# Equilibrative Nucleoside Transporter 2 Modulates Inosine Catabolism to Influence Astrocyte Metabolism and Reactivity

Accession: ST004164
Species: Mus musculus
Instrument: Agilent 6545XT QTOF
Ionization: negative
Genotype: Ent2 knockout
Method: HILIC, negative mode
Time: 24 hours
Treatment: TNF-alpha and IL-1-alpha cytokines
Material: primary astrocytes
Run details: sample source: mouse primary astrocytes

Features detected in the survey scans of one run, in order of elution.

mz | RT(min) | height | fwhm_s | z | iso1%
85.0 | 0.13 | 3.8e2 | 4 | - | -
131.0 | 0.17 | 4.1e2 | 6 | - | -
80.9 | 0.25 | 2.7e2 | 3 | - | -
99.0 | 0.26 | 3.7e2 | 14 | - | -
117.0 | 0.26 | 3.0e2 | 11 | - | -
66.0 | 0.27 | 3.6e2 | 6 | - | -
87.0 | 0.32 | 2.8e2 | 4 | - | -
69.0 | 0.32 | 3.2e2 | 6 | - | -
131.0 | 0.33 | 3.5e2 | 5 | - | -
231.0 | 0.36 | 3.0e2 | 6 | - | -
116.9 | 0.37 | 3.2e2 | 18 | - | -
234.0 | 0.37 | 4.0e2 | 37 | - | -
131.0 | 0.44 | 2.5e2 | 2 | - | -
69.0 | 0.51 | 3.8e2 | 10 | - | -
231.0 | 0.61 | 3.3e2 | 18 | - | -
66.0 | 0.64 | 3.1e2 | 5 | - | -
80.9 | 0.65 | 2.8e2 | 3 | - | -
117.0 | 0.69 | 3.4e2 | 14 | - | -
80.9 | 0.72 | 3.4e2 | 3 | - | -
66.0 | 0.74 | 3.3e2 | 6 | - | -
99.0 | 0.77 | 3.7e2 | 20 | - | -
1155.8 | 0.88 | 2.9e2 | 3 | - | -
201.0 | 1.40 | 3.6e2 | 4 | - | -
171.1 | 1.43 | 4.0e2 | 7 | - | -
107.0 | 1.47 | 2.8e2 | 2 | - | -
217.0 | 1.48 | 3.0e2 | 13 | - | -
72.0 | 1.51 | 3.6e2 | 5 | - | -
115.0 | 1.52 | 3.1e2 | 4 | - | -
128.1 | 1.66 | 3.0e2 | 7 | - | -
146.0 | 1.73 | 3.4e2 | 13 | - | -
173.0 | 1.75 | 3.0e2 | 3 | - | -
87.0 | 1.79 | 3.3e2 | 6 | - | -
129.0 | 1.81 | 3.4e2 | 7 | - | -
280.0 | 1.81 | 2.8e2 | 3 | - | -
53.0 | 2.02 | 3.3e2 | 4 | - | -
69.0 | 2.13 | 3.3e2 | 5 | - | -
160.8 | 2.16 | 2.9e2 | 5 | - | -
162.8 | 2.17 | 2.5e2 | 5 | - | -
203.1 | 2.26 | 3.1e2 | 3 | - | -
88.0 | 2.33 | 4.0e2 | 8 | - | -
329.1 | 2.37 | 3.4e2 | 3 | - | -
154.9 | 2.41 | 3.1e2 | 6 | - | -
307.1 | 2.46 | 3.1e2 | 3 | - | -
199.0 | 2.46 | 4.0e2 | 6 | - | -
89.0 | 2.47 | 3.5e2 | 4 | - | -
160.1 | 2.47 | 2.9e2 | 2 | - | -
108.0 | 2.53 | 3.8e2 | 4 | - | -
154.9 | 2.59 | 3.3e2 | 7 | - | -
122.0 | 2.70 | 2.8e2 | 13 | - | -
418.0 | 2.72 | 2.6e2 | 4 | - | -
287.0 | 2.74 | 3.2e2 | 8 | - | -
87.0 | 2.86 | 2.6e2 | 2 | - | -
257.9 | 2.89 | 4.0e2 | 9 | - | -
85.0 | 2.90 | 3.4e2 | 8 | - | -
73.0 | 2.90 | 2.6e2 | 6 | - | -
287.0 | 2.98 | 3.3e2 | 9 | - | -
251.0 | 3.02 | 3.4e2 | 3 | - | -
107.0 | 3.03 | 3.7e2 | 3 | - | -
521.0 | 3.03 | 2.7e2 | 2 | - | -
173.0 | 3.11 | 2.5e2 | 3 | - | -
62.0 | 3.14 | 3.6e2 | 7 | - | -
296.9 | 3.25 | 3.9e2 | 2 | - | -
744.8 | 3.26 | 3.7e2 | 4 | - | -
646.8 | 3.27 | 3.7e2 | 3 | - | -
1022.7 | 3.27 | 3.1e2 | 2 | - | -
903.7 | 3.28 | 3.7e2 | 4 | - | -
904.7 | 3.29 | 3.5e2 | 3 | - | -
953.7 | 3.29 | 3.5e2 | 3 | - | -
1001.7 | 3.30 | 3.5e2 | 4 | 1 | 93
409.9 | 3.31 | 3.4e2 | 7 | - | -
1030.7 | 3.31 | 3.2e2 | 7 | - | -
605.9 | 3.31 | 3.2e2 | 5 | - | -
932.7 | 3.32 | 3.1e2 | 3 | - | -
1275.7 | 3.34 | 2.9e2 | 14 | - | -
1180.7 | 3.35 | 3.4e2 | 18 | - | -
787.8 | 3.36 | 3.6e2 | 17 | - | -
749.8 | 3.40 | 3.5e2 | 19 | - | -
702.8 | 3.41 | 3.5e2 | 5 | - | -
989.8 | 3.41 | 2.8e2 | 6 | - | -
1278.7 | 3.42 | 2.7e2 | 3 | - | -
1087.8 | 3.45 | 3.4e2 | 4 | - | -
1060.7 | 3.45 | 3.9e2 | 14 | - | -
1335.7 | 3.45 | 2.9e2 | 10 | - | -
991.8 | 3.46 | 3.7e2 | 12 | - | -
1108.7 | 3.46 | 3.5e2 | 16 | - | -
1157.7 | 3.46 | 3.0e2 | 15 | - | -
1304.7 | 3.47 | 3.7e2 | 10 | - | -
1255.7 | 3.48 | 4.0e2 | 14 | 1 | 88
750.8 | 3.48 | 3.1e2 | 12 | - | -
1040.3 | 3.49 | 3.6e2 | 14 | - | -
1238.7 | 3.49 | 3.4e2 | 14 | - | -
1305.7 | 3.50 | 3.4e2 | 12 | - | -
1011.8 | 3.50 | 3.1e2 | 15 | - | -
1286.7 | 3.51 | 2.6e2 | 3 | - | -
847.8 | 3.52 | 3.3e2 | 19 | - | -
1087.8 | 3.52 | 2.9e2 | 3 | - | -
1237.2 | 3.53 | 2.8e2 | 3 | - | -
702.8 | 3.54 | 3.0e2 | 2 | - | -
1236.2 | 3.55 | 3.7e2 | 11 | - | -
118.1 | 3.56 | 3.8e2 | 3 | - | -
